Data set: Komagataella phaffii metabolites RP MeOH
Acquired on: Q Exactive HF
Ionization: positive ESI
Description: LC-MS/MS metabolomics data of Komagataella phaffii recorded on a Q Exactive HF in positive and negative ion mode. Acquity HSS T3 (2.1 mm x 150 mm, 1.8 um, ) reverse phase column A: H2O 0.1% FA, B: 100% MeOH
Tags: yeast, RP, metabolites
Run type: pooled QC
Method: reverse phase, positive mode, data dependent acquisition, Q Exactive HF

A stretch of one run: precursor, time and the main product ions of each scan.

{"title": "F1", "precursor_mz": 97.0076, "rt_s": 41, "mz_values": [97.008, 79.054, 78.997, 70.029, 69.070, 69.045, 69.034, 67.054, 55.055, 55.018], "intensity_values": [100, 12, 7, 6, 13, 10, 9, 5, 10, 7]}

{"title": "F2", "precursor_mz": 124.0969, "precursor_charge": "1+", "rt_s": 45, "mz_values": [119.052, 107.070, 106.065, 96.044, 89.060, 81.053, 79.054, 66.906, 59.028], "intensity_values": [30, 66, 51, 100, 76, 29, 40, 27, 28]}

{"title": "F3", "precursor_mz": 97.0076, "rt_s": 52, "mz_values": [97.008, 79.054, 78.997, 70.029, 69.070, 69.045, 69.033, 67.054, 55.054, 55.018], "intensity_values": [100, 10, 8, 6, 8, 8, 4, 3, 6, 3]}

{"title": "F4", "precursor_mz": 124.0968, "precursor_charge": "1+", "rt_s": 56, "mz_values": [107.070, 106.065, 96.081, 96.044, 89.060, 85.904, 80.050, 79.008, 71.971, 68.058, 51.082], "intensity_values": [41, 41, 69, 100, 82, 33, 39, 27, 32, 30, 30]}

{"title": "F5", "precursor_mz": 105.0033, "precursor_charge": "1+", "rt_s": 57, "mz_values": [105.003, 95.049, 86.993, 68.982], "intensity_values": [100, 1, 28, 11]}

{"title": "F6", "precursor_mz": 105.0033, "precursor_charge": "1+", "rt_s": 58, "mz_values": [105.003, 89.042, 87.994, 69.983], "intensity_values": [4, 9, 100, 45]}

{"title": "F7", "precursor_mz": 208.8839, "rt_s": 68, "mz_values": [124.923, 122.924], "intensity_values": [100, 50]}

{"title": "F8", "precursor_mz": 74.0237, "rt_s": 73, "mz_values": [74.024, 57.070, 57.034, 56.050], "intensity_values": [100, 4, 6, 25]}

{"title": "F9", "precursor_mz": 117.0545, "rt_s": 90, "mz_values": [71.069, 70.065], "intensity_values": [100, 25]}

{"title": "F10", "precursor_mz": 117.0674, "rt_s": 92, "mz_values": [71.069, 70.065], "intensity_values": [100, 26]}

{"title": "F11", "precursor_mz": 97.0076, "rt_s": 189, "mz_values": [97.008, 80.013, 79.054, 70.029, 69.070, 69.045, 69.034, 68.027, 55.054, 55.018], "intensity_values": [100, 7, 19, 8, 12, 19, 9, 6, 10, 8]}

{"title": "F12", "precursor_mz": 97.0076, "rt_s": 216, "mz_values": [97.008, 80.013, 79.054, 78.997, 70.029, 69.070, 69.045, 68.040, 59.927, 56.050, 55.054, 55.018], "intensity_values": [100, 7, 13, 10, 12, 12, 10, 4, 4, 8, 11, 7]}
